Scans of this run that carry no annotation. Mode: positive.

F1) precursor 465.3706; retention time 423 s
M/Z  Relative intensity
406.200  60
395.287  60
342.199  78
341.234  77
339.291  61
303.225  54
299.351  77
283.172  80
271.272  100
243.102  75
229.119  62
171.132  59
151.104  62
147.098  89
135.114  64
134.088  52
113.070  62
87.081  63

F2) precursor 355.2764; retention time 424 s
M/Z  Relative intensity
355.281  100
337.318  2
332.314  1
331.299  11
315.294  2
313.288  3
308.272  1
295.288  2
254.876  3
228.113  3
211.182  2
197.200  2
197.157  2
182.154  2
157.104  2
131.087  3
117.072  2
101.044  3

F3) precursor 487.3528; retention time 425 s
M/Z  Relative intensity
487.358  58
485.340  18
485.109  100
448.180  20
427.307  15
423.164  17
391.337  74
375.151  14
322.019  15
311.238  23
228.120  14
216.155  21
211.938  16
196.126  22
195.119  20
163.149  17
140.981  19
98.984  19

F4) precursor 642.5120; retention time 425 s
M/Z  Relative intensity
642.514  100
640.956  14
640.441  28
640.020  17
639.919  22
619.920  14
515.253  31
369.916  14
345.746  20
293.188  16
279.200  16
229.205  14
185.190  19
161.118  17
159.146  14
101.060  17
101.019  13
89.059  20

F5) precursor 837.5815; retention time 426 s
M/Z  Relative intensity
837.591  100
835.592  3
835.540  3
834.592  2
833.619  1
793.613  2
775.293  1
759.604  2
708.404  1
703.104  1
679.383  2
636.321  1
563.805  2
535.327  2
515.256  3
422.000  2
377.970  1
234.967  1

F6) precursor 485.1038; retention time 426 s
M/Z  Relative intensity
485.109  100
483.377  9
483.293  13
482.309  25
465.366  16
451.343  8
412.283  10
411.056  7
408.384  7
321.979  7
305.023  7
299.079  7
284.049  11
272.908  8
229.969  8
227.173  7
177.108  10
88.042  8

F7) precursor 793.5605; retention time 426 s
M/Z  Relative intensity
793.567  100
791.613  1
790.626  3
744.499  1
730.962  1
730.162  2
629.976  1
626.956  2
575.102  1
524.272  1
515.258  2
455.331  2
455.264  1
393.881  1
365.978  1
313.296  1
306.759  1
275.194  1

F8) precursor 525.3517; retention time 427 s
M/Z  Relative intensity
525.346  78
523.598  100
523.315  9
522.745  8
522.592  99
471.334  15
420.216  8
417.255  11
377.210  10
297.340  13
265.194  10
229.120  8
228.116  13
215.199  9
161.116  11
141.161  10
129.091  12
103.073  9

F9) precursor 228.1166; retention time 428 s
M/Z  Relative intensity
228.119  100
212.126  6
185.965  5
145.950  11
101.975  9

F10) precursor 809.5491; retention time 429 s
M/Z  Relative intensity
809.557  100
807.539  3
806.524  5
805.619  3
620.436  3
520.382  3
511.273  2
425.294  2
347.202  2
310.890  2
274.137  3
250.807  2
227.896  2
220.158  2
218.862  2
209.009  3
115.073  2
87.047  3

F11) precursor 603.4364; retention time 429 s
M/Z  Relative intensity
603.441  100
601.892  3
560.843  3
549.253  3
545.377  4
523.417  3
523.350  3
483.357  5
477.302  3
397.748  7
345.074  2
322.245  3
273.243  2
259.836  3
239.092  3
177.114  5
147.099  4
145.120  4

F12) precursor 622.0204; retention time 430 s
M/Z  Relative intensity
620.409  100
619.436  17
618.427  14
586.965  16
545.400  15
540.433  13
481.550  16
477.977  17
329.199  13
323.163  13
319.177  12
257.219  12
248.980  16
229.221  20
229.104  17
222.145  15
215.206  15
147.105  22

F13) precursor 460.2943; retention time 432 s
M/Z  Relative intensity
460.299  100
442.371  29
419.223  29
417.377  34
404.276  27
354.206  35
287.248  29
270.775  26
256.138  28
248.057  32
244.919  28
233.127  31
229.194  25
228.106  30
161.118  35
147.099  32
133.083  57
89.046  28

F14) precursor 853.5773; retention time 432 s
M/Z  Relative intensity
853.587  100
850.639  5
850.456  2
849.653  3
849.508  2
823.467  3
808.012  4
790.583  2
715.983  3
670.228  2
642.453  2
383.113  2
357.136  2
324.251  2
289.117  4
278.061  2
228.122  3
199.087  3

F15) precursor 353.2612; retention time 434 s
M/Z  Relative intensity
353.265  100
331.299  42
329.304  7
311.139  7
300.035  7
298.040  7
228.117  7
219.041  6
195.106  9
181.054  7
174.971  8
172.985  8
141.089  7
99.066  7
97.048  9
95.084  6
95.015  10
85.045  7

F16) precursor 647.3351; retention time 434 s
M/Z  Relative intensity
647.343  100
645.463  11
644.983  6
643.430  8
604.401  7
568.448  17
567.480  8
567.440  19
565.374  7
555.365  7
527.397  9
353.263  10
273.238  6
241.099  6
229.213  6
215.197  6
150.136  7
101.059  7

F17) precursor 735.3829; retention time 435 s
M/Z  Relative intensity
735.392  100
732.523  2
700.404  1
655.508  2
655.447  1
635.467  2
634.466  2
633.440  2
617.448  3
616.451  4
615.443  14
432.987  2
228.119  1
215.197  2
175.131  2
173.149  2
116.111  1
115.075  2

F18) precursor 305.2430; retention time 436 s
M/Z  Relative intensity
305.246  100
299.125  5
297.135  5
287.228  9
260.248  6
259.244  28
225.136  7
209.149  5
204.181  7
195.134  7
175.143  6
163.149  8
149.128  9
147.122  8
123.117  10
109.098  27
95.086  7
91.059  9

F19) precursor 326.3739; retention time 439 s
M/Z  Relative intensity
326.376  100
308.311  2
268.274  2
267.272  2
263.244  2
245.228  2
109.099  3
82.942  2
80.948  2

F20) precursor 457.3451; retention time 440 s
M/Z  Relative intensity
457.352  100
454.448  9
432.275  7
421.344  6
419.225  7
407.256  6
356.139  8
259.231  8
250.095  6
236.172  6
228.121  6
204.201  7
196.134  7
189.160  9
175.153  6
117.096  5
115.075  8
89.057  13

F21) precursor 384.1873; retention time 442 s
M/Z  Relative intensity
384.191  100
382.403  3
367.270  7
343.195  7
339.227  4
325.203  8
301.168  4
281.193  7
272.067  9
228.129  10
214.043  4
93.061  6
82.029  7

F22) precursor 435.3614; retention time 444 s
M/Z  Relative intensity
435.367  100
415.320  8
391.324  9
329.303  8
308.215  8
285.284  15
241.246  7
239.152  47
229.129  8
228.122  9
177.125  8
175.136  9
162.997  7
157.119  10
151.096  13
133.084  65
90.979  10
89.057  16

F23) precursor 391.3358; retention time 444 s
M/Z  Relative intensity
391.340  100
303.289  7
242.259  5
241.253  5
235.129  4
197.131  6
197.064  4
196.123  7
195.122  78
177.110  14
149.023  7
141.169  5
133.086  25
130.085  6
113.130  12
111.121  6
99.114  13
89.059  17

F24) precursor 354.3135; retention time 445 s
M/Z  Relative intensity
354.314  100
337.316  7
336.259  14
331.305  31
322.290  7
319.193  12
315.304  9
313.286  16
292.252  10
254.916  9
254.162  9
215.179  11
186.227  8
178.158  8
147.075  7
142.067  7
125.129  9
99.059  7

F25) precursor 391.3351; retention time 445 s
M/Z  Relative intensity
391.339  100
389.260  17
349.235  11
335.254  10
329.312  10
286.279  15
241.250  11
197.208  10
196.094  13
195.120  90
177.113  11
134.094  12
133.086  42
127.144  13
118.092  18
107.091  17
89.059  44
86.103  13

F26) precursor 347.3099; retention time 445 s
M/Z  Relative intensity
347.310  24
306.249  28
305.246  100
288.232  6
266.155  4
260.242  17
259.242  42
205.124  5
177.161  19
151.163  5
151.096  70
133.082  16
123.114  7
95.085  4
89.061  15

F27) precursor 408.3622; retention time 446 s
M/Z  Relative intensity
392.345  21
391.415  5
391.341  100
347.311  24
196.124  5
195.115  12
127.148  4

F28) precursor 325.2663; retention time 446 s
M/Z  Relative intensity
325.270  100
322.298  1
306.247  1
280.986  1
182.887  1

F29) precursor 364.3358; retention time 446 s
M/Z  Relative intensity
348.314  16
347.314  100
347.247  7
303.284  19
292.202  7
260.257  8
260.232  5
259.240  10
252.122  5
182.118  7
152.091  8
151.094  45
141.161  8
133.083  8
109.101  6
107.068  6
99.102  5
89.057  11

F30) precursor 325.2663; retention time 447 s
M/Z  Relative intensity
325.271  100
323.289  1
323.111  1
322.137  1
307.247  2
305.242  1
285.271  2
282.276  2
260.239  1
221.218  2
212.161  2

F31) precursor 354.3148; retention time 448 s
M/Z  Relative intensity
354.315  100
341.117  9
336.286  8
332.306  11
331.298  86
313.311  11
296.287  9
295.195  10
293.263  8
267.235  10
239.009  10
228.112  13
205.194  10
145.104  24
113.076  9
101.037  10
99.066  17
83.092  8

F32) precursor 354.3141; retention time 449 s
M/Z  Relative intensity
354.317  100
338.318  7
337.326  6
336.298  6
331.304  67
314.296  6
313.291  5
311.277  5
296.769  5
293.267  10
228.122  5
131.084  5
115.058  5
113.078  11
99.061  14
96.032  6
95.019  5
89.043  12

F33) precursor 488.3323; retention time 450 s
M/Z  Relative intensity
488.330  100
485.333  16
473.372  22
405.275  17
303.226  17
285.151  15
242.276  18
229.216  14
228.172  17
223.159  17
220.982  21
205.150  27
185.191  18
177.111  15
161.115  17
145.101  26
133.084  20
117.091  21

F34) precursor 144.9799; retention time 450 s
M/Z  Relative intensity
144.980  100
131.956  42
121.966  21
84.057  21

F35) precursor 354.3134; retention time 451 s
M/Z  Relative intensity
354.317  100
332.306  6
331.301  41
314.291  7
313.290  15
273.862  3
263.236  3
228.120  10
189.956  4
147.085  3
134.108  3
117.075  5
113.077  4
109.049  3
101.036  3
99.065  4
98.052  3
97.102  3

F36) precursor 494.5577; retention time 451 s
M/Z  Relative intensity
494.564  100
475.370  5
431.084  4
405.200  5
377.211  5
357.346  8
331.173  5
301.266  7
258.254  5
188.127  6
177.115  12
177.095  5
168.121  6
149.021  4
143.085  4
133.086  27
99.120  5
89.062  6

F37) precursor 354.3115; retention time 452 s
M/Z  Relative intensity
352.401  13
350.326  11
332.310  35
331.305  100
329.286  17
313.285  71
270.877  11
270.310  11
258.859  12
253.105  13
131.090  12
129.077  11
127.095  12
121.062  16
113.076  18
101.043  13
99.070  12
75.024  12

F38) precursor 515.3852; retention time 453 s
M/Z  Relative intensity
515.392  100
513.403  4
456.321  5
437.350  4
432.172  5
430.328  4
371.283  4
355.160  5
341.162  5
331.199  4
314.312  3
292.053  5
228.118  5
178.117  4
147.098  4
133.085  4
103.073  5
89.061  5

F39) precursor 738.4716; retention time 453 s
M/Z  Relative intensity
738.475  100
736.515  28
735.996  13
735.518  20
727.990  4
649.977  3
482.375  4
353.218  3
287.263  3
283.167  3
281.165  3
269.714  3
233.175  4
229.211  5
210.119  3
188.104  3
177.111  7
115.107  5

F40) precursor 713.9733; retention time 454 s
M/Z  Relative intensity
713.976  57
712.452  65
711.450  67
702.998  71
568.349  43
513.385  44
487.335  46
371.230  50
369.110  42
287.260  54
274.132  42
267.180  43
265.165  64
229.216  41
228.122  45
199.094  43
177.115  100
113.062  51

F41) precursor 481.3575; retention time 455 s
M/Z  Relative intensity
479.341  79
478.541  48
474.307  59
462.282  59
457.217  100
445.230  58
442.377  51
427.185  50
425.324  50
419.286  71
411.317  46
382.295  50
377.158  76
288.121  86
279.094  58
218.210  74
207.030  82
161.093  68

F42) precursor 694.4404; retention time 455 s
M/Z  Relative intensity
692.624  9
692.495  99
691.966  15
691.495  100
691.398  5
675.588  4
669.590  5
654.307  5
650.918  6
595.331  6
427.294  5
424.231  4
210.116  6
205.192  7
169.191  6
141.163  5
133.087  6

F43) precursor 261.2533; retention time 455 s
M/Z  Relative intensity
261.257  100
205.200  23
189.805  10
184.095  14
179.183  3
177.160  7
165.172  27
163.123  15
151.153  42
150.127  9
149.136  28
137.984  7
137.131  34
135.116  17
123.115  43
109.101  45
93.071  22
81.097  23

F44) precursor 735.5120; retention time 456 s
M/Z  Relative intensity
735.522  100
733.501  28
673.461  13
672.428  11
650.415  15
558.410  10
531.802  14
529.270  20
465.342  10
407.325  11
291.213  11
234.178  10
229.113  9
191.122  12
175.135  12
173.153  18
117.087  9
115.113  26

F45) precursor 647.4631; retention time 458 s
M/Z  Relative intensity
647.471  100
645.510  3
645.462  3
643.521  2
639.916  3
628.412  2
617.915  3
567.401  3
461.272  2
352.191  2
352.168  2
328.184  4
310.205  2
293.213  2
245.134  2
228.121  3
182.058  2
133.084  5

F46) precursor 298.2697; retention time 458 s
M/Z  Relative intensity
298.270  31
281.241  6
275.253  7
258.246  16
257.245  100
240.240  18
239.235  35
215.209  4
187.168  5
179.149  6
131.108  5
123.113  5
103.076  4
101.059  7
95.084  8
85.101  5

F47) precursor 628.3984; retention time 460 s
M/Z  Relative intensity
628.402  100
626.604  18
625.920  12
617.401  11
607.024  12
564.843  11
413.285  16
390.040  13
366.256  18
321.314  12
241.102  14
228.114  12
221.132  13
213.116  10
144.081  14
133.082  11
125.131  10
101.069  14

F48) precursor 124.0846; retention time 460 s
M/Z  Relative intensity
124.085  100
115.961  5

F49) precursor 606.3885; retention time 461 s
M/Z  Relative intensity
606.394  100
604.885  31
604.447  87
603.912  25
603.438  95
568.322  29
563.057  23
562.375  19
489.285  22
488.134  19
359.291  22
354.402  19
334.793  22
251.190  22
233.139  20
225.106  24
147.102  36
87.043  23

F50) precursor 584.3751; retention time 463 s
M/Z  Relative intensity
584.376  100
582.382  25
581.899  30
552.382  16
545.167  16
528.990  13
527.381  13
491.316  16
333.182  12
332.211  12
322.238  12
300.022  18
244.191  13
221.097  13
213.024  15
212.126  18
205.142  12
191.129  17

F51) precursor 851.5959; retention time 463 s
M/Z  Relative intensity
851.604  100
849.612  2
848.620  2
826.492  2
808.131  2
808.001  3
767.365  2
647.423  2
621.350  2
618.432  2
593.820  2
540.853  3
459.863  3
438.326  2
317.905  2
250.903  2
240.230  3
228.115  3

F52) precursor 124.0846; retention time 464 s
M/Z  Relative intensity
124.087  100
115.968  5

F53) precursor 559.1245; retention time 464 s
M/Z  Relative intensity
559.133  100
557.372  25
555.867  25
475.305  14
357.065  19
317.971  20
288.015  15
282.049  19
277.204  15
268.785  16
233.182  15
228.121  26
225.055  18
219.156  16
187.133  23
183.102  17
175.095  17
82.946  15

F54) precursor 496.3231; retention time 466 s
M/Z  Relative intensity
496.326  70
494.562  100
494.361  8
485.831  4
485.334  7
374.255  4
322.244  5
177.108  5
166.090  5
101.061  4

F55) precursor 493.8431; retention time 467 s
M/Z  Relative intensity
491.370  55
485.841  98
481.268  62
441.314  40
371.734  62
313.302  40
270.316  88
265.159  43
242.286  41
229.123  49
213.081  39
195.123  43
133.092  100
121.064  39
117.091  40
97.093  40
89.061  57
85.102  51

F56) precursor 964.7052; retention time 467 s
M/Z  Relative intensity
964.711  100
962.730  86
961.666  46
873.565  36
843.072  31
820.664  25
820.378  23
788.167  46
757.037  40
739.480  33
441.928  25
300.140  41
261.145  41
241.198  27
229.210  47
228.109  29
221.087  27
177.115  32

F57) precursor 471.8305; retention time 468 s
M/Z  Relative intensity
469.565  40
469.539  67
469.279  26
461.284  40
459.317  25
454.211  20
453.335  29
437.236  29
383.270  40
332.166  21
233.022  46
228.120  100
225.967  57
178.110  39
138.896  34
133.089  33
111.113  44
103.080  53

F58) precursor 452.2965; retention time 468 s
M/Z  Relative intensity
452.300  100
449.820  6
433.314  6
419.263  5
373.107  8
329.189  5
321.207  5
282.133  7
270.860  6
228.118  6
214.907  5
210.120  6
180.111  4
133.093  5
131.088  5
117.089  6
115.965  5
89.058  6

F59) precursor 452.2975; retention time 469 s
M/Z  Relative intensity
452.300  100
450.329  14
411.982  16
395.203  13
389.345  17
381.212  12
343.189  13
307.195  12
296.786  13
277.203  13
261.232  24
225.254  9
191.129  13
159.136  17
126.126  20
103.075  31

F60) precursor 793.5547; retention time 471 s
M/Z  Relative intensity
793.564  100
791.541  1
790.597  1
790.504  1
789.620  1
736.493  1
714.534  1
656.433  1
587.016  1
546.836  1
474.156  1
463.355  1
353.282  1
297.237  1
283.205  1
228.129  1
223.154  1
133.084  1

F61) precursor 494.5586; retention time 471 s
M/Z  Relative intensity
494.561  100
489.288  3
485.329  4
461.419  3
378.216  3
349.270  3
336.256  3
298.345  5
277.806  3
270.313  8
257.190  3
235.186  3
233.172  3
232.221  5
228.126  5
175.184  4
175.132  4
129.126  3

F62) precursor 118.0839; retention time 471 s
M/Z  Relative intensity
118.282  11
118.085  100

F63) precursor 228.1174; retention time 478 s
M/Z  Relative intensity
228.121  100
210.091  16
200.974  10

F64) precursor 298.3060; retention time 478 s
M/Z  Relative intensity
298.309  100
280.271  5
258.109  10
254.289  6
188.139  12

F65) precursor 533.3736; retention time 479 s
M/Z  Relative intensity
533.378  100
531.541  4
531.423  8
531.379  10
530.407  53
523.298  5
496.341  4
471.947  6
454.176  4
447.276  8
425.687  4
341.995  5
308.883  5
308.758  4
271.155  4
228.122  7
115.109  6
103.073  4

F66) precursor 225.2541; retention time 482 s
M/Z  Relative intensity
209.139  19
200.970  40
184.202  11
183.961  9
182.966  45
179.994  21
172.996  13
139.964  12
113.134  50
99.115  18
85.100  100

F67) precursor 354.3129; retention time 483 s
M/Z  Relative intensity
354.317  100
349.333  3
333.302  5
332.301  6
331.303  63
313.378  3
313.295  8
296.289  3
295.289  4
224.187  3
129.074  5
127.096  3
118.029  3
117.071  4
111.064  3
101.041  4
100.060  3
99.062  4

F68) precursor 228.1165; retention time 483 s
M/Z  Relative intensity
228.119  100
200.970  13

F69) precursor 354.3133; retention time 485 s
M/Z  Relative intensity
354.319  100
352.355  3
337.300  3
332.302  19
331.303  63
314.290  6
313.292  15
295.280  10
228.122  4
226.103  3
147.084  6
139.146  3
121.067  5
117.071  5
115.074  3
113.080  5
101.071  3
99.064  7

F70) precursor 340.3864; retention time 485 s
M/Z  Relative intensity
340.391  100
338.329  3
338.139  2
324.137  2
321.317  2
295.987  1
264.200  3
198.865  2
185.021  1
158.961  2

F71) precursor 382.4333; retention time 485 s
M/Z  Relative intensity
382.438  100
380.442  4
359.438  1
359.268  1
358.978  3
298.346  6
215.246  3
196.976  5
101.069  4

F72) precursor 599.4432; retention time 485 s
M/Z  Relative intensity
599.444  100
597.914  17
596.908  8
596.456  6
562.959  10
446.169  6
373.334  7
325.288  5
317.202  7
313.097  5
309.698  9
269.182  6
258.227  7
257.990  6
243.122  8
228.121  24
191.031  6
189.116  8

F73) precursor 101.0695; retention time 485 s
M/Z  Relative intensity
101.069  100

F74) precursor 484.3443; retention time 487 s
M/Z  Relative intensity
446.306  19
445.305  19
429.280  19
375.794  19
369.255  29
314.781  26
301.726  22
289.238  30
273.230  24
257.222  34
231.198  22
214.164  36
206.137  23
173.153  100
133.088  41
118.093  19
117.088  35
81.027  20

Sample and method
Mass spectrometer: maXis
Preparation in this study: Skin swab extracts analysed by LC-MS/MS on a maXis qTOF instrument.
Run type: pooled QC
Study: skin swabs
